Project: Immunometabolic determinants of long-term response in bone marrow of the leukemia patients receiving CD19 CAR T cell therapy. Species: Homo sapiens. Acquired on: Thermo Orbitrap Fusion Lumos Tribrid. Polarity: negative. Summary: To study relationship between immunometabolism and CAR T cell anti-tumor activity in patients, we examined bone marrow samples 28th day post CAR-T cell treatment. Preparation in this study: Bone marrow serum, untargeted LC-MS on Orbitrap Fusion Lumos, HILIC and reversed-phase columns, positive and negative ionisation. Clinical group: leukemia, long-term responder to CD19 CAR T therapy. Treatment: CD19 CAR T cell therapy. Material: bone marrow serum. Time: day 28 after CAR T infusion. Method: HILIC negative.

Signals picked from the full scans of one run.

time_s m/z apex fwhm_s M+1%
363 72.943 4.7e5 9 -
364 121.044 5.5e5 12 4
364 151.071 3.0e5 18 -
364 132.868 1.7e5 11 -
364 156.912 1.6e5 9 -
364 121.078 1.6e5 12 -
364 134.865 1.1e5 11 -
364 158.910 1.0e5 8 -
364 129.056 6.7e5 18 7
365 164.836 1.2e5 6 -
365 128.035 6.7e4 18 -
365 522.284 6.6e4 2 -
365 103.040 1.0e6 39 -
365 145.062 4.5e5 3 6
365 160.842 3.9e5 12 -
365 162.839 3.6e5 10 -
365 194.906 2.6e5 4 -
365 299.081 1.3e5 3 -
365 162.982 1.2e5 17 -
365 208.935 1.0e5 4 -
365 152.117 9.9e4 21 -
365 122.084 8.3e4 12 -
365 210.931 8.3e4 4 -
365 277.145 7.8e4 16 16
365 213.880 6.9e4 14 -
365 88.004 6.7e4 14 -
366 462.177 3.7e5 3 26
366 222.077 2.3e5 3 -
366 363.029 1.1e5 3 28
366 159.939 2.0e5 15 -
366 219.077 8.5e4 4 -
367 255.822 1.2e6 9 -
367 259.816 3.7e5 9 -
367 156.945 7.5e4 16 -
367 212.911 6.7e4 10 -
368 619.290 1.9e5 3 22
368 182.989 6.9e4 15 -
368 283.082 1.2e6 2 13
368 128.999 7.9e5 3 -
368 223.029 6.1e5 3 -
368 225.026 5.7e5 3 -
368 130.996 5.3e5 3 -
368 227.023 2.0e5 3 -
368 265.110 1.3e5 5 -
368 113.994 1.3e5 14 -
368 319.056 1.1e5 2 -
368 96.970 9.4e4 14 -
368 167.046 8.6e4 3 -
368 132.993 7.9e4 4 -
368 253.827 7.1e4 8 -
368 597.306 6.8e4 3 -
368 317.059 6.5e4 2 -
369 194.046 7.1e5 3 8
369 150.056 9.3e4 3 -
370 244.109 8.8e4 4 -
370 224.056 7.7e4 2 -
370 258.819 7.5e4 9 -
370 129.994 6.5e4 10 -
370 257.819 1.1e6 13 -
370 160.936 1.4e5 13 -
370 171.114 1.3e5 4 -
371 595.290 1.5e5 3 -
371 145.062 3.0e5 3 -
371 123.902 2.0e5 15 -
371 363.029 1.3e5 2 -
371 300.182 1.1e5 2 -
371 250.039 9.6e4 3 -
371 125.900 7.9e4 14 -
371 299.080 7.0e4 2 -
372 269.055 2.3e5 4 -
372 271.052 7.2e4 4 -
372 300.040 2.7e5 13 9
372 543.298 1.0e5 2 -
372 139.007 1.0e5 3 -
372 218.093 8.5e4 13 -
373 181.000 1.3e5 14 -
373 371.105 9.1e4 14 -
373 187.038 9.1e5 5 5
373 347.163 1.0e5 4 -
373 213.017 9.6e4 11 -
373 150.890 9.3e4 11 -
374 155.866 8.8e5 12 -
374 144.870 3.7e5 12 -
374 146.867 3.6e5 12 -
374 138.890 2.8e5 14 -
374 241.903 2.2e5 11 -
374 154.869 1.5e5 12 -
374 265.119 1.3e5 3 -
374 172.843 1.2e5 7 -
374 174.840 1.1e5 6 -
374 253.135 1.1e5 13 -
374 179.841 7.2e4 7 -
374 151.061 2.6e5 7 -
374 157.863 1.4e5 13 -
374 221.155 1.3e5 15 16
374 157.037 1.3e5 12 -
374 148.864 1.2e5 13 -
374 223.098 1.1e5 3 -
374 156.866 9.4e4 12 -
374 118.900 7.4e4 14 -
